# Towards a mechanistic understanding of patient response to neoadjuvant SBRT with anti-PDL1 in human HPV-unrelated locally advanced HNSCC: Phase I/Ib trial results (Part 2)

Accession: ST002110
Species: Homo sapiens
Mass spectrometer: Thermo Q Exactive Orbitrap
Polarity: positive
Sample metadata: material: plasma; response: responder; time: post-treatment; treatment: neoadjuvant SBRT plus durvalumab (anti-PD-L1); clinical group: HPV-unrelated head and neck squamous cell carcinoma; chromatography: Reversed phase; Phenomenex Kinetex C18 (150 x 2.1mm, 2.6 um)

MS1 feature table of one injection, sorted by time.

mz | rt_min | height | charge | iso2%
125.038 | 1.22 | 2.0e4 | - | -
229.055 | 1.23 | 5.6e4 | - | -
99.014 | 1.23 | 4.4e4 | - | -
253.074 | 1.23 | 3.4e4 | - | -
219.019 | 1.23 | 2.0e4 | - | -
266.086 | 1.23 | 2.8e4 | - | -
192.022 | 1.24 | 2.1e4 | - | -
164.006 | 1.24 | 2.0e4 | - | -
346.009 | 1.24 | 3.8e5 | - | -
174.957 | 1.24 | 2.8e5 | - | -
126.972 | 1.24 | 2.8e5 | - | -
120.024 | 1.24 | 1.7e5 | - | -
213.983 | 1.24 | 9.9e4 | - | -
155.994 | 1.24 | 6.6e4 | - | -
149.940 | 1.24 | 3.9e4 | - | -
134.928 | 1.24 | 3.9e4 | - | -
194.096 | 1.24 | 3.7e4 | - | -
155.974 | 1.24 | 3.1e4 | - | -
86.084 | 1.24 | 2.9e4 | - | -
100.957 | 1.24 | 2.8e4 | - | -
155.990 | 1.24 | 2.7e4 | - | -
531.922 | 1.24 | 2.6e4 | - | -
200.012 | 1.24 | 2.5e4 | - | -
142.987 | 1.24 | 2.1e4 | - | -
132.957 | 1.25 | 7.4e4 | - | -
117.970 | 1.25 | 5.9e4 | - | -
337.014 | 1.25 | 3.7e4 | - | -
205.045 | 1.25 | 2.9e4 | - | -
183.029 | 1.25 | 2.7e4 | - | -
295.988 | 1.26 | 2.7e4 | - | -
83.536 | 1.26 | 2.2e4 | - | -
187.008 | 1.26 | 2.1e4 | - | -
179.093 | 1.26 | 4.4e4 | - | -
127.972 | 1.26 | 2.8e4 | - | -
259.069 | 1.26 | 2.4e4 | - | -
252.174 | 1.26 | 2.3e4 | - | -
112.520 | 1.27 | 6.0e4 | - | -
123.080 | 1.27 | 2.5e4 | - | -
143.959 | 1.27 | 8.4e4 | - | -
127.967 | 1.27 | 3.2e4 | - | -
199.169 | 1.27 | 2.5e4 | - | -
577.928 | 1.27 | 2.5e4 | - | -
151.075 | 1.27 | 2.2e4 | - | -
99.014 | 1.28 | 5.3e4 | - | -
188.978 | 1.28 | 4.6e4 | - | -
161.969 | 1.29 | 7.5e4 | - | -
157.122 | 1.29 | 2.4e4 | - | -
158.972 | 1.29 | 1.8e4 | - | -
144.957 | 1.29 | 3.1e5 | - | -
70.029 | 1.29 | 5.2e4 | - | -
75.055 | 1.30 | 2.5e5 | - | -
87.092 | 1.30 | 2.5e5 | - | -
200.972 | 1.30 | 2.4e5 | - | -
162.967 | 1.30 | 2.1e5 | - | -
131.082 | 1.30 | 1.6e5 | - | -
159.969 | 1.30 | 1.4e5 | - | -
126.103 | 1.30 | 1.1e5 | - | -
98.071 | 1.30 | 1.0e5 | - | -
176.013 | 1.30 | 9.3e4 | - | -
88.039 | 1.30 | 9.2e4 | - | -
233.138 | 1.30 | 8.7e4 | - | -
99.055 | 1.30 | 7.5e4 | - | -
116.972 | 1.30 | 7.0e4 | - | -
189.959 | 1.30 | 6.9e4 | - | -
119.081 | 1.30 | 6.5e4 | - | -
87.055 | 1.30 | 6.3e4 | - | -
128.118 | 1.30 | 6.0e4 | - | -
111.092 | 1.30 | 6.0e4 | - | -
103.087 | 1.30 | 5.9e4 | - | -
100.087 | 1.30 | 5.7e4 | - | -
133.975 | 1.30 | 5.2e4 | - | -
117.066 | 1.30 | 4.7e4 | - | -
127.075 | 1.30 | 4.4e4 | - | -
133.930 | 1.30 | 3.7e4 | - | -
171.959 | 1.30 | 3.7e4 | - | -
113.107 | 1.30 | 3.3e4 | - | -
208.039 | 1.30 | 3.2e4 | - | -
197.992 | 1.30 | 2.8e4 | - | -
133.097 | 1.30 | 2.7e4 | - | -
132.066 | 1.30 | 2.5e4 | - | -
91.050 | 1.30 | 2.3e4 | - | -
139.098 | 1.30 | 2.3e4 | - | -
156.077 | 1.30 | 2.1e4 | - | -
141.959 | 1.31 | 3.3e5 | - | -
79.021 | 1.31 | 2.4e5 | - | -
151.941 | 1.31 | 3.4e4 | - | -
331.915 | 1.31 | 2.5e4 | - | -
220.051 | 1.31 | 2.2e4 | - | -
143.107 | 1.31 | 2.2e4 | - | -
201.972 | 1.31 | 2.1e4 | - | -
195.138 | 1.31 | 1.8e4 | - | -
99.531 | 1.32 | 1.5e5 | - | -
224.988 | 1.32 | 2.3e4 | - | -
99.014 | 1.33 | 4.1e4 | - | -
182.948 | 1.34 | 3.9e4 | - | -
184.946 | 1.34 | 1.9e4 | - | -
533.937 | 1.34 | 3.9e5 | 1 | -
408.041 | 1.34 | 7.4e4 | - | -
180.950 | 1.34 | 4.5e4 | - | -
205.097 | 1.34 | 1.9e4 | - | -
